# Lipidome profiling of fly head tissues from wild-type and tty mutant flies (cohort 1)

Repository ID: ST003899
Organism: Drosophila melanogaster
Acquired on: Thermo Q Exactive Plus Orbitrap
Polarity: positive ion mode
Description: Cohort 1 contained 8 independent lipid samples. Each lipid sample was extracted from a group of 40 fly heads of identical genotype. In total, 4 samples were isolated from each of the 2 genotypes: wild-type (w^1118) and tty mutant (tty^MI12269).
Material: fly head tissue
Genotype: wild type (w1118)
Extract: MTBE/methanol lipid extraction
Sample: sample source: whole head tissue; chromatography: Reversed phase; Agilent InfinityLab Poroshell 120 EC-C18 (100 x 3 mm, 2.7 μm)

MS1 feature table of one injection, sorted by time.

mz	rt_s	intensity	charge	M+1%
345.125	1359	1.1e5	1	25
576.937	1359	1.0e5	-	-
613.945	1359	5.6e4	2	37
361.066	1359	5.4e4	-	-
458.998	1359	5.0e4	-	-
450.938	1359	5.3e4	-	-
303.042	1360	1.2e5	-	-
516.951	1360	9.8e4	-	-
574.939	1360	6.0e4	-	-
319.055	1360	2.4e5	-	-
432.927	1360	1.7e5	-	-
358.962	1360	1.0e5	-	-
400.974	1360	8.9e4	-	-
812.936	1360	6.8e4	-	-
434.922	1360	6.0e4	-	-
444.965	1360	5.2e4	-	-
455.956	1361	6.7e4	2	38
476.015	1361	6.1e4	-	-
336.991	1361	9.5e4	-	-
418.947	1362	1.9e5	-	-
353.970	1362	8.1e4	2	24
374.994	1362	7.3e4	-	-
320.015	1363	7.4e4	-	-
301.009	1364	1.0e5	-	-
493.949	1364	8.6e4	1	16
416.950	1364	8.5e4	-	-
416.959	1364	5.8e4	-	-
353.970	1364	9.1e4	-	-
321.016	1365	9.5e4	-	-
344.965	1365	7.5e4	2	23
492.985	1365	5.0e4	-	-
690.918	1367	7.1e4	-	-
590.917	1368	9.9e4	-	-
353.970	1368	8.1e4	-	-
423.959	1370	7.6e4	-	-
